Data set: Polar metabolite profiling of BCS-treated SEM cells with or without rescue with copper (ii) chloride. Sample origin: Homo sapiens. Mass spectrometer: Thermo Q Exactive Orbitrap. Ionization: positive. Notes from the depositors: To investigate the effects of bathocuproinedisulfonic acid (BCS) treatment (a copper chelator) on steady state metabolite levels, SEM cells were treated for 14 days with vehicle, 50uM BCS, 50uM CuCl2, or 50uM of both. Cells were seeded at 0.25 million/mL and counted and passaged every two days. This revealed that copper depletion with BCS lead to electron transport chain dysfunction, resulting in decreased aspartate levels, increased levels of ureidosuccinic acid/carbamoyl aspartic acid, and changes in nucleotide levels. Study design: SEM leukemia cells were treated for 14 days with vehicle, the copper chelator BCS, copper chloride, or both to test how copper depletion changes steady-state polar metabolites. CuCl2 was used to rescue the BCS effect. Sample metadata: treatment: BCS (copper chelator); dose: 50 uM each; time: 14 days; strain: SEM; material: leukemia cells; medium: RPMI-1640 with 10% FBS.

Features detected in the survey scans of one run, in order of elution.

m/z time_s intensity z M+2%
175.112 874 5.5e5 - -
184.130 874 4.8e5 - -
185.118 874 2.8e5 - -
116.071 874 2.6e5 - -
185.134 874 2.0e5 - -
175.129 874 1.9e5 - -
229.091 874 1.5e5 - -
621.440 874 1.2e5 - -
211.097 874 1.0e5 - -
213.075 874 8.7e4 - -
391.051 874 7.4e4 - -
186.134 874 6.4e4 - -
237.081 874 6.4e4 - -
235.056 874 6.2e4 - -
261.242 874 6.1e4 - -
175.113 875 5.0e5 - -
75.075 875 1.3e5 - -
122.084 875 1.2e5 - -
175.134 875 7.6e4 - -
138.105 877 3.2e5 - -
187.132 877 1.5e5 - -
610.179 877 8.3e4 - -
621.189 877 8.3e4 - -
235.154 877 7.8e4 - -
722.505 877 6.3e4 - -
185.139 878 8.9e4 - -
263.104 878 6.7e4 - -
167.117 878 6.2e4 - -
218.936 878 6.1e4 - -
73.065 880 7.7e4 - -
710.072 881 1.6e5 - -
712.214 883 8.8e4 - -
304.899 883 7.6e4 - -
712.357 890 6.5e4 - -
136.105 897 6.5e4 - -
189.135 901 2.4e5 - -
146.092 924 1.6e5 - -
129.066 936 7.1e4 - -
322.909 938 9.5e4 - -
234.149 938 7.6e4 - -
